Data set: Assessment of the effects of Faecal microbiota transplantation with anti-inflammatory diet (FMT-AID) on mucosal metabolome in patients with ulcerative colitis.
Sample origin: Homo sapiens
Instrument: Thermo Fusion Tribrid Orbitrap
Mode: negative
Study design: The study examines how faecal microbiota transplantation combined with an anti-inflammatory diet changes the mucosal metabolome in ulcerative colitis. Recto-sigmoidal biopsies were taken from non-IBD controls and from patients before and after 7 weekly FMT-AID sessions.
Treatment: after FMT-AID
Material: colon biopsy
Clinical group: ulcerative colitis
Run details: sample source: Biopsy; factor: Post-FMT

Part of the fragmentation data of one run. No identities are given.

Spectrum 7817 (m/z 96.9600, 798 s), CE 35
78.9585,23.8
79.9568,36.2
96.9595,100.0

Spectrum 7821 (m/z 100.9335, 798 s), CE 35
59.9747,100.0
71.9001,98.0
90.0339,99.3

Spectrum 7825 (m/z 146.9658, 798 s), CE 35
52.0929,7.6
61.9879,100.0
64.6019,8.6
82.1812,8.1
82.7655,8.1
83.2116,7.3
89.0240,8.1
102.9312,27.2

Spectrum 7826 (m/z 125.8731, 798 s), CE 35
52.0181,87.0
54.2974,100.0
55.6316,90.6
55.7338,87.7
56.3433,85.2
70.7976,84.5
95.0341,86.5

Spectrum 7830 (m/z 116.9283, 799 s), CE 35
73.0288,2.8
99.9252,100.0
100.9253,2.6
116.9278,90.4

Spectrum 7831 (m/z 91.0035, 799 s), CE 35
52.1729,80.8
54.5705,86.3
58.8522,87.4
66.2664,100.0
78.8569,93.4

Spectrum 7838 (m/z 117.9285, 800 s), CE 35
97.0833,4.9
99.9251,11.3
100.9253,100.0
101.9235,5.7
117.9281,80.6

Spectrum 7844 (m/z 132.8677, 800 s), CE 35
78.9586,8.1
89.1164,5.1
93.0098,6.4
99.9251,15.6
100.9330,40.3
102.9315,8.5
107.9527,6.3
115.9201,55.3
132.8671,100.0

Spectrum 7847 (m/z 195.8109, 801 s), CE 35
105.9109,2.2
116.8592,1.5
124.0760,1.7
131.0212,1.8
155.8712,1.6
158.8455,2.1
160.8412,100.0
164.8352,3.4
178.8054,1.7
195.8100,32.3

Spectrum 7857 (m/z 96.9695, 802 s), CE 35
78.9585,69.6
79.9568,100.0

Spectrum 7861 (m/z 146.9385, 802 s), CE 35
52.5093,8.4
54.5376,8.6
61.2811,7.9
61.9879,100.0
63.6713,7.7
69.6787,8.8
72.7237,8.2
77.5419,9.5
78.6760,9.0
83.1086,8.5
101.7203,8.4
102.9312,32.2
111.3730,9.0

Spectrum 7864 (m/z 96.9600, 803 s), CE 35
61.0494,0.8
78.9585,23.9
79.9568,37.1
96.9595,100.0

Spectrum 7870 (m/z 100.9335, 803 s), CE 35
50.0838,100.0
64.6934,86.4
75.1372,96.6
79.6754,90.3
85.8551,91.3

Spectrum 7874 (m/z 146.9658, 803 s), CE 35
59.2576,10.2
61.9878,100.0
63.4718,10.0
65.1793,9.7
66.4352,10.5
71.5116,9.7
86.8417,11.9
91.5779,9.7
102.9311,17.7
145.1269,11.1

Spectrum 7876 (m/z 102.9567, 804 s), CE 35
50.6583,100.0
52.0300,84.7
53.8503,97.0
56.6358,90.3
78.8967,85.4
80.7057,80.7
81.7864,89.5
87.3634,81.1

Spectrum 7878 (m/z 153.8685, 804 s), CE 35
63.9918,19.6
82.0292,66.7
148.8128,35.1
153.8677,100.0

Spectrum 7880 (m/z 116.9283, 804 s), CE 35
70.0592,1.3
71.9168,1.3
72.0042,1.4
73.0287,3.6
99.9252,100.0
100.9251,2.0
116.9279,90.8

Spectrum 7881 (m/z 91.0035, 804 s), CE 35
52.3577,97.9
63.6018,79.1
63.8381,100.0
66.2832,81.6
71.3590,82.3
82.6775,85.6

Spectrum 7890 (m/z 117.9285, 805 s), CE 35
59.6219,11.7
63.2997,10.5
64.7157,9.1
70.2874,10.0
70.3494,10.6
81.5681,9.5
83.5960,9.4
100.9254,73.2
105.9486,10.2
117.9279,100.0

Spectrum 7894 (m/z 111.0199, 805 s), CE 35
50.6029,20.4
56.0742,25.0
72.4057,20.2
72.8391,20.9
76.5813,23.5
96.4588,26.4
111.0194,100.0

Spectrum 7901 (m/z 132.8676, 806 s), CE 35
52.0622,6.4
100.9329,27.9
102.9316,7.2
115.9202,37.6
132.8671,100.0

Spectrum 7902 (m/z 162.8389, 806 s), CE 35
52.4621,11.3
53.2663,11.3
54.3423,11.9
54.4911,12.6
56.7164,10.3
59.3191,10.6
61.7280,12.8
69.3291,10.8
73.4221,10.9
81.4608,11.8
81.5234,12.3
94.9246,12.3
109.3474,10.7
162.8382,100.0

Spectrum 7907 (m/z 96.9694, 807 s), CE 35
73.9538,3.5
78.9585,70.4
79.9568,100.0

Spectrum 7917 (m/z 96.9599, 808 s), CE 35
64.7124,1.2
71.6580,1.1
78.9585,25.1
79.9568,34.7
94.5510,1.1
96.9595,100.0

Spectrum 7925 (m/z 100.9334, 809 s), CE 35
56.9651,87.2
60.8778,100.0
67.2293,90.2
72.3983,99.2

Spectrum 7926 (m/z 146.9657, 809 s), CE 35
61.0632,12.7
61.9879,100.0
75.9237,11.8
102.9313,24.4
129.0569,11.5

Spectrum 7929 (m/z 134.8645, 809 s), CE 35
70.8764,6.4
92.0247,18.5
98.0669,6.3
99.9250,20.3
134.8646,100.0

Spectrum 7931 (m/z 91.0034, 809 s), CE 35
51.1200,76.1
55.5510,83.3
71.2330,100.0
71.2351,83.9
75.5719,88.3

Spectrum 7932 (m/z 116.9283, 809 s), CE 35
73.0289,7.7
83.0884,1.5
93.0602,1.3
99.9252,100.0
100.9253,2.3
116.9279,90.9

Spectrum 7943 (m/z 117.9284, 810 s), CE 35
94.9773,13.6
100.9255,79.0
103.1292,13.1
117.9280,100.0

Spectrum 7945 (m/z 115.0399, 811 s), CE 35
70.9991,25.5
97.9306,100.0
115.0395,25.8

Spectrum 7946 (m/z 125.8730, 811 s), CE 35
51.9809,88.3
52.6347,100.0
61.2530,83.4
62.5159,91.9
83.2458,83.6
89.9345,93.9
108.2871,88.1

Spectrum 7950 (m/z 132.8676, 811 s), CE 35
51.5429,6.9
63.5102,7.9
64.5489,8.2
87.1529,8.1
100.9329,24.1
115.9200,48.5
118.2163,7.2
132.8672,100.0

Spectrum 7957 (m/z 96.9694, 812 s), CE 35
71.8874,3.9
78.9585,76.9
79.9568,100.0

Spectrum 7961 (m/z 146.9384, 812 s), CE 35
61.9878,100.0
102.9311,17.3
102.9480,11.2
122.0099,9.7
130.1531,9.7

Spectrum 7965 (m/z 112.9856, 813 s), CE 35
54.3655,84.3
62.1465,85.1
64.1835,82.9
64.7026,83.9
66.1067,98.0
68.9739,91.3
70.2853,89.3
90.5898,95.4
105.5461,100.0

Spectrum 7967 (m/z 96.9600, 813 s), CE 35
58.9870,1.1
78.9585,22.1
79.9568,36.1
80.8993,1.3
96.9595,100.0

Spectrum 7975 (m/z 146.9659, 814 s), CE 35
50.2312,7.1
50.4823,8.5
50.6779,8.0
61.9879,100.0
63.7723,7.7
69.1661,9.2
69.5848,7.5
72.5731,8.0
86.2526,10.5
94.8112,8.1
100.9252,8.5
102.9315,16.7
121.5703,8.5
130.4354,8.8

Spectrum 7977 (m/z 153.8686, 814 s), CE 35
53.0667,28.7
54.0337,28.0
78.0603,31.2
82.0292,100.0
102.9519,33.7
109.0022,36.9
153.8677,83.8

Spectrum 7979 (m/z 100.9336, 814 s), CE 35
52.5185,97.9
58.8734,92.9
59.6692,77.3
61.5022,100.0
62.2466,91.1
67.1887,90.7
76.6676,87.5
90.7160,99.1

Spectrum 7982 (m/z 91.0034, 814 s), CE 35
62.9549,95.6
68.9052,95.6
80.9320,100.0

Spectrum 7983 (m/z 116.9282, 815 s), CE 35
73.0288,6.7
99.9252,100.0
100.9252,3.7
116.9279,88.1

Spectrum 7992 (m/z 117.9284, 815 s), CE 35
52.4971,17.2
53.0077,17.3
53.7789,16.0
57.2428,14.9
71.2314,18.6
82.7628,14.5
83.3095,19.0
99.4239,17.3
100.9253,100.0
101.2479,15.9
104.3329,16.8
109.2075,18.6
111.2425,16.7
117.9279,94.1

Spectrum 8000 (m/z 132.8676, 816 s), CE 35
51.9503,8.7
52.0286,7.8
100.9254,10.3
100.9328,32.1
115.9200,49.6
132.8671,100.0

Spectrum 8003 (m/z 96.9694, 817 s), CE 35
52.9463,4.3
78.9585,89.7
79.9568,100.0

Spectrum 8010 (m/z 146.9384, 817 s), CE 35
56.0671,7.2
61.9879,100.0
90.0625,7.5
102.9309,9.3
125.0776,10.6

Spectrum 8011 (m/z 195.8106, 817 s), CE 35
70.1098,16.3
89.4912,17.9
160.8415,100.0
168.6967,15.7
173.4696,35.0
178.4471,17.4
186.3634,17.0
195.8097,25.5

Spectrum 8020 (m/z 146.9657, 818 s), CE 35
61.9879,100.0
89.0238,8.4
100.9251,7.8
100.9329,5.4
102.9313,22.4
102.9371,3.7
102.9479,3.7

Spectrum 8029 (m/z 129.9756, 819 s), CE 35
51.6416,36.9
54.4864,30.6
59.6952,29.9
61.1995,33.6
61.2024,44.0
61.9878,100.0
73.9578,38.1
76.7797,32.4
85.5279,34.7
88.0397,97.4
100.5046,37.5
127.6363,34.0

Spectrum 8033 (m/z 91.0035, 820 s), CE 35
56.2966,100.0
68.1974,93.1
71.9866,84.0

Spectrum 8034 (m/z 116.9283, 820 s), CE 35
68.0969,1.6
73.0289,7.6
99.9252,100.0
100.9253,3.9
116.9279,86.2

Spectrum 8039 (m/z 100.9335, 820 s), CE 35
52.7967,82.2
60.7349,84.4
81.8251,81.8
89.6150,100.0

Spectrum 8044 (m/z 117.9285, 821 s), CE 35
99.9250,7.4
100.9253,100.0
101.9235,7.1
117.9280,86.7

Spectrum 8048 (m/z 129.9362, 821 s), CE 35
50.0773,15.8
61.9879,100.0
80.0742,14.1
88.0397,21.3
90.0963,13.9
126.8809,12.6

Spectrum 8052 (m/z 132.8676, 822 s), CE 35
78.9199,4.1
78.9584,12.4
96.9690,5.8
99.9254,19.5
100.9330,66.5
102.9315,9.3
115.9201,100.0
116.1169,4.6
132.8671,72.7

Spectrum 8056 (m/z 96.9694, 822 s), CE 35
78.9585,58.8
79.9568,100.0

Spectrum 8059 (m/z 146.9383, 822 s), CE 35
61.9879,100.0
89.0237,5.6
100.9254,4.1
100.9327,4.6
102.9315,25.0
102.9371,5.5
113.8380,3.3

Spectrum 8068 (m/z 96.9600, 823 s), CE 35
78.9585,21.4
79.9568,38.1
96.9595,100.0

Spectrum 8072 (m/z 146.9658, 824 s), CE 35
61.9879,100.0
89.0237,3.9
100.9252,6.8
100.9329,4.0
102.9314,21.6
102.9372,4.6
102.9479,4.1
123.1653,2.7
146.9650,4.4

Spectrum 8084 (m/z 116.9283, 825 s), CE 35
99.9252,100.0
100.9254,2.6
116.9279,90.8

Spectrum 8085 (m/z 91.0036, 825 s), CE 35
51.1443,71.4
56.4537,100.0
62.4756,79.9
71.0157,75.0
77.5584,66.6
80.4751,67.4
80.9460,88.0
89.3873,83.3

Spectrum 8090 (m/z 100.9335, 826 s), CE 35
52.4648,91.8
52.7483,100.0
59.5881,84.2
69.2780,85.0
75.2129,84.4

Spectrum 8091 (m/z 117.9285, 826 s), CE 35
55.0755,3.2
99.9253,7.1
100.9253,100.0
117.9280,90.1

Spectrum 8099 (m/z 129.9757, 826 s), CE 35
61.9879,100.0
88.0397,27.4
97.9307,8.7
101.0413,7.2

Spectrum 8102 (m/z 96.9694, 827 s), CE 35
78.9585,57.2
79.9568,100.0

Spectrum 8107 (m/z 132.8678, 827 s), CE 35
51.0808,3.5
65.9321,3.6
73.9694,3.9
78.9584,9.6
96.9691,8.3
99.9250,16.6
100.9330,68.2
102.9313,8.1
115.9200,100.0
132.8671,62.0

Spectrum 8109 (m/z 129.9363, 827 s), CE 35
50.5424,10.7
61.9879,100.0
88.0397,27.8
88.3917,12.3
88.3947,12.9
100.7287,12.3
125.1127,10.5

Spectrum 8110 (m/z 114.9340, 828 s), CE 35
52.4396,7.4
97.9307,100.0
114.9335,78.6

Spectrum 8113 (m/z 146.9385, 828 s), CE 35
61.9879,100.0
89.0238,7.7
100.9253,8.0
100.9326,4.4
102.9313,34.2
102.9371,5.3

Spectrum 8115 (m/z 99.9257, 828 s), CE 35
53.2492,13.1
54.2212,13.0
54.2995,15.3
54.5368,15.1
56.4147,13.3
62.6654,20.8
68.6499,14.2
80.6307,13.4
83.2499,15.0
84.0775,15.5
98.4178,16.3
99.9252,100.0

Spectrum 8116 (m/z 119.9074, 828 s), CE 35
56.1623,36.4
61.9877,100.0
64.6890,37.2
66.3688,31.7
66.5479,30.8
68.8245,31.9
77.0434,42.7
84.6948,31.1
86.4523,36.8
97.1563,35.8
101.5503,32.1

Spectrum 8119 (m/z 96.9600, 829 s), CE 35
78.9585,21.9
79.9568,38.9
96.9595,100.0

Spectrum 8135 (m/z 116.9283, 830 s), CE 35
73.0289,1.4
99.9252,100.0
100.9255,2.0
116.9278,95.0

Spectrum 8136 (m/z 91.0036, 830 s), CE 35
52.2880,100.0
57.6751,81.3
57.7191,77.8
59.2134,90.3
66.5552,80.9

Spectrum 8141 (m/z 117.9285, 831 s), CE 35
99.9251,7.2
100.9254,100.0
101.9235,6.7
117.9280,82.8

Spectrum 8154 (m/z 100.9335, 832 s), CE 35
71.8877,100.0
93.8605,90.7

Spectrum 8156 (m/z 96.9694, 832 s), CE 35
78.9585,54.6
79.9568,100.0

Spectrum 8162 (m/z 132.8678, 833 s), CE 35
68.8916,4.3
78.9584,8.3
96.9689,6.7
99.9252,17.4
100.9330,56.7
102.9312,8.3
115.9201,100.0
132.8671,67.8

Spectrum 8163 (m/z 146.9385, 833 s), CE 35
61.9879,100.0
100.9252,7.8
100.9328,5.5
102.9314,25.4
102.9374,3.9
102.9481,5.8

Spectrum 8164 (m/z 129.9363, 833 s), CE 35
50.9751,9.3
61.9879,100.0
88.0397,25.6
118.1075,9.9

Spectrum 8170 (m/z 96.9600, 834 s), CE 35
78.9585,20.6
79.9568,35.8
96.9595,100.0

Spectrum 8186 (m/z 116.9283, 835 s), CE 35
73.0289,1.5
99.9252,100.0
100.9254,2.4
116.9279,92.1

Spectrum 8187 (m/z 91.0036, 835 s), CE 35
60.1133,97.7
60.2014,100.0

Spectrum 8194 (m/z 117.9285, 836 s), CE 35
99.9250,5.5
100.9254,96.6
101.9233,4.5
117.9280,100.0

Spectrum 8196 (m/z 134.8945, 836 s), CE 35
89.0238,5.6
92.0247,15.4
99.9252,24.6
134.8939,100.0

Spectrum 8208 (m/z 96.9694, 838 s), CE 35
78.9585,53.8
79.9568,100.0

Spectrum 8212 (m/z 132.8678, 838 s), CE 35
52.9211,3.8
54.0414,3.9
59.0420,4.0
64.0087,3.7
78.9584,6.0
96.9689,7.9
99.9249,14.8
100.9331,50.9
102.9314,7.6
115.9200,100.0
132.8671,59.7

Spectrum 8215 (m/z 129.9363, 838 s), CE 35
50.3924,7.9
58.1460,8.6
59.6537,9.0
61.6481,8.1
61.9879,100.0
63.6489,8.8
67.6281,7.6
77.5837,8.0
81.5139,8.6
88.0399,15.4
95.1283,8.7
95.5423,8.3
95.7337,9.8
105.3742,7.8

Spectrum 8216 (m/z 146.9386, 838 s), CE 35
59.0817,2.9
61.9879,100.0
75.0192,3.4
80.9188,3.4
89.0238,4.8
102.9313,20.4
102.9373,3.8
102.9481,5.9

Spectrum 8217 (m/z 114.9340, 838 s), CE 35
58.0123,6.7
87.9270,7.9
97.9307,85.4
114.9334,100.0

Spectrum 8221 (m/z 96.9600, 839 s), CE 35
78.9585,22.0
79.9568,37.5
96.9595,100.0

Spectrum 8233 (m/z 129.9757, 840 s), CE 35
56.4613,6.8
61.6849,6.5
61.9879,100.0
76.3423,7.4
88.0397,28.1
94.3564,6.6
121.3044,7.5
122.1279,7.8

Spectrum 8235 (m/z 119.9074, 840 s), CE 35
61.9878,100.0
76.9969,38.2
102.9296,50.8
106.8581,33.7
111.9870,34.7
